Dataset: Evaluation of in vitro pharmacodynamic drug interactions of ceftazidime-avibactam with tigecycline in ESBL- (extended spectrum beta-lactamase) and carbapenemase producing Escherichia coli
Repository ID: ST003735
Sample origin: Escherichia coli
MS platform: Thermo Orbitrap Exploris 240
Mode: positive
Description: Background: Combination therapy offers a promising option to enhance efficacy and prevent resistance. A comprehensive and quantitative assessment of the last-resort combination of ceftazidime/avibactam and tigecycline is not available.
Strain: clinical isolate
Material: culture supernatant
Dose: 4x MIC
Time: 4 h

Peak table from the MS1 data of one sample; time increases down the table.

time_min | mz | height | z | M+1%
11.08 | 72.081 | 3.7e6 | - | -
11.08 | 260.160 | 1.8e6 | 1 | 13
11.08 | 343.161 | 1.6e6 | 1 | 19
11.08 | 737.357 | 6.7e5 | 1 | 32
11.10 | 319.140 | 5.4e6 | 1 | 16
11.10 | 331.234 | 4.2e6 | 1 | 14
11.10 | 302.171 | 3.8e6 | 1 | 15
11.10 | 458.297 | 2.2e6 | 1 | 27
11.10 | 610.282 | 1.3e6 | - | -
11.10 | 362.156 | 1.2e6 | 1 | 14
11.10 | 203.139 | 1.1e6 | - | -
11.10 | 485.308 | 1.0e6 | 1 | 22
11.10 | 189.087 | 7.8e5 | - | -
11.10 | 584.267 | 7.1e5 | 1 | 28
11.10 | 357.224 | 5.1e5 | - | -
11.11 | 446.735 | 3.5e6 | 2 | 46
11.11 | 354.115 | 1.9e6 | 1 | 16
11.11 | 190.118 | 1.0e6 | - | -
11.11 | 469.277 | 6.2e5 | - | -
11.13 | 618.324 | 2.9e6 | 1 | 35
11.13 | 446.243 | 1.9e6 | 1 | 19
11.13 | 499.251 | 1.2e6 | 1 | 25
11.13 | 324.119 | 9.1e5 | 1 | 18
11.13 | 568.272 | 7.4e5 | 1 | 31
11.13 | 423.260 | 5.5e5 | 1 | 27
11.14 | 104.071 | 2.6e6 | - | -
11.14 | 219.097 | 1.1e6 | - | -
11.14 | 543.240 | 8.6e5 | 1 | 28
11.14 | 529.334 | 5.8e5 | - | -
11.16 | 412.171 | 5.3e6 | 1 | 20
11.16 | 190.119 | 3.1e6 | 1 | 8
11.16 | 390.212 | 1.7e6 | 2 | 45
11.16 | 389.239 | 1.5e6 | 1 | 15
11.16 | 354.177 | 7.4e5 | 1 | 21
11.16 | 173.092 | 6.9e5 | - | -
11.16 | 231.097 | 5.3e5 | - | -
11.16 | 473.283 | 5.0e5 | - | -
11.16 | 368.147 | 4.9e5 | - | -
11.18 | 260.187 | 9.1e5 | - | -
11.18 | 779.415 | 5.0e5 | 1 | 49
11.19 | 242.186 | 1.7e6 | 1 | 16
11.19 | 282.179 | 6.5e5 | - | -
11.21 | 603.334 | 1.7e6 | 1 | 31
11.22 | 274.213 | 2.2e6 | 1 | 16
11.22 | 120.081 | 1.8e6 | - | -
11.24 | 375.224 | 3.3e6 | 1 | 18
11.24 | 289.200 | 3.1e6 | 1 | 5
11.24 | 575.398 | 5.7e5 | 1 | 34
11.25 | 150.058 | 3.5e6 | - | -
11.25 | 90.055 | 2.6e6 | - | -
11.25 | 625.294 | 6.1e5 | - | -
11.27 | 118.086 | 4.8e6 | - | -
11.27 | 72.081 | 3.6e6 | - | -
11.27 | 376.171 | 3.4e6 | 1 | 17
11.27 | 313.174 | 2.5e6 | 2 | 27
11.27 | 387.187 | 1.6e6 | 1 | 18
11.27 | 690.402 | 9.2e5 | 1 | 42
11.27 | 207.098 | 5.6e5 | - | -
11.28 | 625.341 | 5.3e6 | 1 | 27
11.28 | 201.087 | 2.9e6 | 1 | 8
11.28 | 317.218 | 2.3e6 | 1 | 13
11.28 | 225.123 | 9.1e5 | - | -
11.30 | 342.177 | 3.6e6 | 1 | 14
11.30 | 604.282 | 1.0e6 | 1 | 26
11.30 | 665.361 | 6.2e5 | 1 | 34
11.31 | 334.180 | 2.5e6 | 2 | 33
11.33 | 375.206 | 2.0e6 | 1 | 16
11.33 | 601.341 | 1.7e6 | 1 | 27
11.33 | 321.192 | 9.9e5 | 2 | 42
11.33 | 667.352 | 8.5e5 | 1 | 28
11.33 | 240.098 | 8.0e5 | - | -
11.33 | 388.183 | 7.7e5 | 1 | 17
11.33 | 410.165 | 6.5e5 | - | -
11.34 | 584.340 | 1.6e6 | 1 | 30
11.34 | 746.382 | 1.3e6 | 1 | 40
11.34 | 375.235 | 1.3e6 | 1 | 16
11.34 | 641.376 | 1.3e6 | 1 | 38
11.36 | 70.065 | 4.1e6 | - | -
11.36 | 90.055 | 2.7e6 | 1 | 5
11.36 | 440.238 | 1.1e6 | 2 | 41
11.36 | 156.149 | 6.3e5 | - | -
11.36 | 383.227 | 5.6e5 | - | -
11.36 | 255.134 | 5.3e5 | - | -
11.38 | 86.096 | 5.7e6 | - | -
11.38 | 150.058 | 3.7e6 | - | -
11.38 | 558.324 | 2.8e6 | 1 | 26
11.38 | 104.071 | 2.8e6 | - | -
11.38 | 472.204 | 6.6e5 | 1 | 26
11.39 | 486.292 | 1.6e6 | 1 | 29
11.39 | 218.113 | 1.5e6 | 1 | 11
11.39 | 417.245 | 6.5e5 | - | -
11.41 | 451.230 | 6.0e5 | 1 | 28
11.41 | 398.203 | 4.9e5 | - | -
11.42 | 241.079 | 1.4e6 | - | -
11.42 | 354.115 | 5.2e5 | - | -
11.42 | 501.230 | 5.1e5 | 1 | 32
11.44 | 320.145 | 6.7e5 | - | -
11.44 | 237.135 | 6.0e5 | - | -
11.44 | 256.142 | 5.3e5 | - | -
11.44 | 374.156 | 5.0e5 | - | -
11.45 | 476.282 | 5.7e6 | 1 | 19
11.45 | 403.230 | 4.4e6 | 1 | 17
11.45 | 70.065 | 4.0e6 | - | -
11.45 | 312.166 | 8.5e5 | 1 | 13
11.45 | 408.222 | 8.0e5 | 2 | 46
11.45 | 402.246 | 7.5e5 | 1 | 18
11.45 | 369.249 | 5.3e5 | - | -
11.47 | 260.187 | 1.4e6 | 1 | 8
11.47 | 278.153 | 1.2e6 | 1 | 13
11.47 | 356.193 | 1.1e6 | 1 | 17
11.47 | 156.077 | 7.0e5 | - | -
11.47 | 277.127 | 5.3e5 | - | -
11.50 | 485.235 | 2.0e6 | 1 | 25
11.50 | 376.171 | 8.3e5 | 1 | 19
11.50 | 517.225 | 6.3e5 | 1 | 34
11.50 | 644.335 | 5.0e5 | 1 | 29
11.51 | 147.113 | 9.1e5 | - | -
11.51 | 373.244 | 7.7e5 | 1 | 17
11.51 | 564.238 | 6.6e5 | - | -
11.53 | 70.065 | 3.6e6 | - | -
11.53 | 472.215 | 1.1e6 | 1 | 19
11.53 | 440.166 | 8.2e5 | - | -
11.53 | 643.352 | 6.3e5 | 1 | 30
11.53 | 296.109 | 5.2e5 | - | -
11.54 | 519.386 | 5.3e6 | 1 | 26
11.54 | 242.186 | 4.9e6 | 1 | 14
11.54 | 261.194 | 3.6e6 | 1 | 8
11.54 | 282.179 | 2.3e6 | 1 | 16
11.54 | 542.256 | 1.7e6 | 1 | 28
11.54 | 541.368 | 8.3e5 | 1 | 30
11.54 | 129.102 | 8.1e5 | - | -
11.54 | 65.050 | 7.4e5 | - | -
11.54 | 84.081 | 6.1e5 | - | -
11.54 | 632.336 | 5.6e5 | 1 | 32
11.56 | 90.055 | 2.3e6 | - | -
11.56 | 602.325 | 1.6e6 | 1 | 25
11.56 | 86.095 | 8.4e5 | - | -
11.56 | 601.793 | 5.3e5 | 2 | 68
11.56 | 802.843 | 5.1e5 | 2 | 87
11.58 | 597.335 | 4.4e6 | 1 | 28
11.58 | 554.304 | 1.4e6 | 1 | 33
11.58 | 260.208 | 1.1e6 | - | -
11.59 | 294.167 | 1.4e6 | 1 | 14
11.59 | 416.261 | 6.9e5 | 1 | 16
11.61 | 90.055 | 2.6e6 | - | -
11.61 | 379.209 | 9.8e5 | 1 | 18
11.61 | 604.282 | 6.4e5 | - | -
11.61 | 832.343 | 5.0e5 | 1 | 34
11.62 | 810.362 | 2.5e6 | 1 | 35
11.62 | 357.249 | 1.3e6 | 1 | 17
11.62 | 248.124 | 1.1e6 | 1 | 24
11.62 | 630.272 | 8.4e5 | 1 | 30
11.64 | 205.082 | 2.1e6 | 1 | 8
11.65 | 497.209 | 1.7e6 | 1 | 21
11.65 | 250.105 | 1.2e6 | - | -
11.65 | 352.063 | 9.5e5 | - | -
11.65 | 287.064 | 8.7e5 | - | -
11.65 | 519.191 | 6.3e5 | 1 | 20
11.65 | 170.045 | 5.6e5 | - | -
11.67 | 271.090 | 4.7e6 | 1 | 10
11.67 | 118.086 | 4.6e6 | - | -
11.67 | 375.224 | 4.6e6 | 1 | 18
11.67 | 70.065 | 3.9e6 | - | -
11.67 | 417.245 | 2.9e6 | 1 | 17
11.67 | 74.060 | 7.9e5 | - | -
11.67 | 375.234 | 7.4e5 | 1 | 16
11.68 | 504.277 | 3.1e6 | 1 | 26
11.68 | 249.145 | 2.4e6 | 2 | 29
11.68 | 497.283 | 2.1e6 | 1 | 21
11.68 | 347.229 | 1.5e6 | 1 | 19
11.68 | 213.087 | 6.2e5 | - | -
11.68 | 471.726 | 6.1e5 | 2 | 60
11.70 | 350.156 | 1.1e6 | 1 | 16
11.70 | 257.161 | 9.6e5 | 2 | 34
11.70 | 189.135 | 6.7e5 | - | -
11.70 | 594.791 | 5.9e5 | 2 | 50
11.71 | 104.071 | 2.1e6 | - | -
11.71 | 339.127 | 5.3e5 | - | -
11.73 | 362.156 | 1.7e6 | 1 | 14
11.73 | 573.251 | 7.8e5 | 1 | 32
11.73 | 346.221 | 7.3e5 | - | -
11.73 | 189.087 | 7.2e5 | - | -
11.73 | 444.281 | 5.3e5 | - | -
11.74 | 184.073 | 1.5e6 | 1 | 9
11.74 | 553.291 | 1.1e6 | 2 | 52
11.74 | 294.707 | 5.5e5 | 2 | 32
11.76 | 295.096 | 2.0e6 | 1 | 12
11.76 | 331.234 | 1.8e6 | 1 | 22
11.76 | 376.171 | 9.8e5 | 1 | 17
11.77 | 299.100 | 5.7e6 | 1 | 11
11.77 | 471.292 | 2.0e6 | 1 | 22
11.77 | 416.160 | 2.0e6 | 1 | 15
11.77 | 373.172 | 6.0e5 | - | -
11.77 | 544.320 | 5.6e5 | 1 | 28
11.79 | 156.072 | 6.6e5 | - | -
11.81 | 441.209 | 5.1e5 | 1 | 24
11.82 | 134.045 | 1.7e6 | - | -
11.82 | 88.039 | 6.8e5 | - | -
11.82 | 460.251 | 5.8e5 | - | -
11.84 | 474.292 | 5.9e5 | - | -
11.84 | 138.058 | 5.8e5 | - | -
11.85 | 90.055 | 2.2e6 | - | -
11.85 | 274.195 | 9.0e5 | - | -
11.85 | 526.298 | 8.3e5 | 1 | 32
11.87 | 72.081 | 3.0e6 | - | -
11.87 | 156.072 | 1.6e6 | - | -
11.88 | 178.059 | 5.6e5 | - | -
11.90 | 294.167 | 4.6e6 | 1 | 11
11.90 | 275.184 | 2.4e6 | 1 | 14
11.90 | 279.156 | 1.5e6 | - | -
11.90 | 448.182 | 6.3e5 | - | -
11.90 | 364.057 | 4.9e5 | - | -
11.91 | 175.144 | 2.3e6 | - | -
11.91 | 157.074 | 2.1e6 | 1 | 11
11.91 | 70.064 | 9.5e5 | - | -
11.91 | 163.071 | 8.9e5 | - | -
11.91 | 275.111 | 5.1e5 | - | -
11.93 | 235.119 | 4.1e6 | 1 | 12
11.93 | 205.082 | 4.0e6 | 1 | 8
11.93 | 254.127 | 1.0e6 | - | -
11.93 | 95.060 | 5.7e5 | - | -
11.94 | 115.088 | 6.4e5 | - | -
11.94 | 187.071 | 5.9e5 | - | -
11.96 | 411.217 | 4.5e6 | 2 | 41
11.96 | 375.235 | 9.5e5 | 1 | 26
11.96 | 821.425 | 7.9e5 | 1 | 50
11.98 | 331.234 | 1.2e6 | 1 | 15
11.98 | 498.303 | 6.0e5 | - | -
11.99 | 247.178 | 3.4e6 | 1 | 7
11.99 | 469.276 | 1.3e6 | 1 | 26
11.99 | 246.128 | 6.6e5 | - | -
11.99 | 204.098 | 5.0e5 | - | -
12.01 | 84.081 | 1.1e6 | - | -
12.01 | 414.271 | 9.0e5 | 1 | 27
12.01 | 513.337 | 5.8e5 | - | -
12.02 | 491.355 | 4.8e6 | 1 | 26
12.02 | 129.102 | 1.8e6 | 1 | 9
12.02 | 84.079 | 9.8e5 | - | -
12.02 | 228.171 | 7.5e5 | - | -
12.02 | 61.546 | 6.6e5 | - | -
12.02 | 84.080 | 6.3e5 | - | -
12.02 | 511.334 | 5.1e5 | - | -
12.05 | 362.156 | 5.0e6 | 1 | 20
12.05 | 246.174 | 1.6e6 | - | -
12.05 | 479.224 | 8.8e5 | - | -
12.05 | 491.198 | 7.2e5 | - | -
12.07 | 118.086 | 4.2e6 | - | -
12.07 | 643.340 | 1.9e6 | 1 | 31
12.08 | 86.096 | 5.0e6 | - | -
12.08 | 423.224 | 1.1e6 | 1 | 27
12.10 | 299.100 | 6.4e6 | 1 | 10
12.11 | 259.092 | 1.9e6 | 1 | 12
12.11 | 341.218 | 1.7e6 | 1 | 19
12.11 | 446.261 | 1.2e6 | 1 | 22
12.11 | 574.319 | 5.9e5 | 1 | 29
12.13 | 187.071 | 7.6e5 | - | -
12.15 | 303.202 | 5.0e6 | 1 | 14
12.15 | 226.082 | 4.1e6 | 1 | 9
12.15 | 72.081 | 3.3e6 | - | -
12.15 | 182.092 | 8.3e5 | - | -
12.15 | 425.262 | 5.5e5 | - | -
12.16 | 136.589 | 7.4e5 | - | -
12.18 | 586.318 | 6.1e5 | 1 | 37
12.19 | 317.218 | 4.3e6 | 1 | 15
12.19 | 436.710 | 7.5e5 | - | -
12.19 | 116.072 | 5.4e5 | - | -
12.19 | 314.182 | 5.4e5 | 2 | 28
12.21 | 558.251 | 8.2e5 | 1 | 22
12.21 | 333.192 | 6.3e5 | 1 | 19
12.22 | 449.188 | 8.5e5 | 1 | 17
12.22 | 328.185 | 7.7e5 | 2 | 32
12.22 | 193.082 | 7.1e5 | - | -
12.24 | 436.208 | 1.8e6 | 1 | 12
12.24 | 373.172 | 1.1e6 | 1 | 19
12.24 | 296.169 | 6.2e5 | - | -
12.24 | 664.116 | 5.2e5 | - | -
12.27 | 547.367 | 4.7e6 | 1 | 20
12.27 | 150.058 | 3.4e6 | - | -
12.27 | 72.079 | 9.5e5 | - | -
12.27 | 175.119 | 6.2e5 | - | -
12.29 | 275.184 | 6.3e6 | 1 | 7
12.29 | 68.547 | 7.6e5 | - | -
12.29 | 361.219 | 5.0e5 | - | -
12.30 | 400.230 | 3.9e6 | 1 | 19
12.30 | 217.082 | 1.8e6 | 1 | 12
12.30 | 257.075 | 7.5e5 | - | -
12.30 | 170.092 | 5.0e5 | - | -
12.32 | 274.195 | 2.6e6 | - | -
12.32 | 274.123 | 5.3e5 | - | -
12.33 | 322.187 | 5.6e6 | 1 | 17
12.33 | 86.096 | 5.4e6 | - | -
12.33 | 72.081 | 3.8e6 | - | -
12.35 | 118.086 | 4.8e6 | - | -
12.35 | 70.065 | 3.9e6 | - | -
12.35 | 90.055 | 2.3e6 | 1 | 6
12.35 | 695.340 | 1.9e6 | 2 | 77
12.36 | 407.229 | 4.7e6 | 1 | 21
12.36 | 442.241 | 7.9e5 | - | -
12.36 | 561.780 | 7.9e5 | - | -
12.36 | 525.770 | 6.9e5 | - | -
12.36 | 417.245 | 5.7e5 | 1 | 13
12.38 | 104.071 | 1.8e6 | 1 | 7
12.38 | 365.185 | 1.2e6 | 1 | 17
12.38 | 421.186 | 9.9e5 | 1 | 22
12.38 | 343.209 | 6.1e5 | 1 | 20
12.38 | 310.187 | 5.2e5 | 1 | 21
12.39 | 460.313 | 5.5e6 | 1 | 21
12.39 | 110.071 | 6.7e5 | - | -
12.39 | 345.224 | 5.4e5 | - | -
12.41 | 90.055 | 2.3e6 | - | -
12.41 | 267.158 | 9.7e5 | - | -
12.41 | 429.245 | 8.3e5 | 1 | 21
12.41 | 388.230 | 5.9e5 | - | -
12.42 | 136.589 | 1.5e6 | - | -
12.42 | 226.155 | 1.0e6 | - | -
12.42 | 767.404 | 1.0e6 | 1 | 40
12.42 | 133.584 | 5.4e5 | - | -
12.44 | 227.114 | 2.1e6 | 1 | 10
12.44 | 161.128 | 1.2e6 | - | -
12.44 | 542.257 | 9.8e5 | - | -
12.46 | 362.156 | 2.6e6 | 1 | 15
12.46 | 241.082 | 1.0e6 | - | -
12.46 | 299.085 | 8.4e5 | - | -
12.46 | 257.125 | 5.8e5 | - | -
12.47 | 118.086 | 4.0e6 | - | -
12.47 | 278.664 | 1.6e6 | 2 | 33
12.47 | 497.259 | 9.2e5 | 2 | 54
12.49 | 175.119 | 1.5e6 | 1 | 9
12.49 | 246.172 | 1.2e6 | - | -
12.49 | 137.091 | 1.1e6 | - | -
12.49 | 70.064 | 5.8e5 | - | -
12.49 | 556.320 | 5.7e5 | - | -
12.50 | 136.589 | 6.4e6 | - | -
12.50 | 294.181 | 6.2e6 | 1 | 15
12.50 | 273.169 | 2.0e6 | - | -
12.52 | 378.151 | 1.6e6 | 1 | 13
12.52 | 420.222 | 6.2e5 | - | -
12.53 | 147.113 | 1.1e6 | - | -
12.53 | 129.102 | 7.4e5 | - | -
12.53 | 84.081 | 6.8e5 | - | -
12.55 | 191.066 | 1.5e6 | - | -
12.55 | 382.172 | 5.4e5 | 1 | 26
12.56 | 228.171 | 4.3e6 | 1 | 10
12.56 | 247.179 | 2.6e6 | 1 | 10
12.56 | 491.355 | 2.0e6 | 1 | 23
12.56 | 72.079 | 1.1e6 | 1 | 11
12.56 | 268.163 | 1.1e6 | - | -
12.56 | 61.546 | 5.6e5 | - | -
12.58 | 217.082 | 2.0e6 | 1 | 12
12.58 | 303.202 | 1.4e6 | 1 | 15
12.58 | 403.230 | 1.0e6 | 1 | 23
12.58 | 494.308 | 6.3e5 | - | -
12.58 | 348.140 | 5.7e5 | 1 | 18
12.59 | 246.175 | 1.2e6 | - | -
12.59 | 338.193 | 5.5e5 | - | -
12.61 | 425.262 | 4.3e6 | 1 | 21
12.61 | 118.086 | 4.2e6 | - | -
12.61 | 400.230 | 6.9e5 | 1 | 21
12.61 | 317.218 | 6.1e5 | - | -
12.61 | 74.060 | 5.6e5 | - | -
12.62 | 104.070 | 2.1e6 | - | -
12.62 | 517.772 | 1.5e6 | 2 | 52
12.62 | 562.278 | 1.1e6 | 2 | 61
12.64 | 373.172 | 6.4e5 | - | -
12.65 | 157.108 | 9.0e5 | 2 | 11
12.67 | 306.082 | 5.8e6 | 1 | 12
12.67 | 188.176 | 3.3e6 | 1 | 10
12.67 | 192.087 | 9.4e5 | - | -
12.67 | 532.267 | 9.1e5 | 2 | 57
12.67 | 386.240 | 7.1e5 | 1 | 24
12.67 | 414.235 | 5.6e5 | - | -
12.69 | 299.100 | 9.7e5 | 1 | 13
12.69 | 483.243 | 6.9e5 | - | -
12.69 | 456.725 | 6.8e5 | 2 | 43
12.69 | 415.212 | 6.7e5 | 2 | 39
12.69 | 485.235 | 5.5e5 | - | -
12.69 | 171.149 | 5.3e5 | - | -
12.69 | 690.366 | 5.2e5 | 1 | 32
12.70 | 334.180 | 1.5e6 | 2 | 29
12.70 | 395.204 | 1.2e6 | 1 | 26
12.72 | 118.086 | 4.0e6 | - | -
12.72 | 519.260 | 6.8e5 | 2 | 52
12.72 | 245.113 | 6.4e5 | - | -
12.72 | 247.140 | 5.5e5 | - | -
12.73 | 86.096 | 5.0e6 | - | -
12.73 | 150.058 | 3.2e6 | - | -
12.73 | 329.193 | 1.2e6 | 1 | 18
12.73 | 386.132 | 8.5e5 | 1 | 18
12.73 | 727.888 | 8.3e5 | 2 | 63
12.75 | 375.224 | 6.7e6 | 1 | 20
12.75 | 411.224 | 5.6e6 | 1 | 19
12.75 | 84.081 | 5.2e5 | - | -
12.76 | 226.155 | 5.2e6 | 1 | 11
12.76 | 245.163 | 2.3e6 | 1 | 9
12.76 | 70.064 | 1.3e6 | - | -
12.76 | 625.809 | 5.4e5 | - | -
12.78 | 506.245 | 9.0e5 | 1 | 20
12.78 | 122.586 | 8.0e5 | - | -
12.79 | 333.213 | 5.2e6 | 1 | 16
12.79 | 407.196 | 2.2e6 | 1 | 18
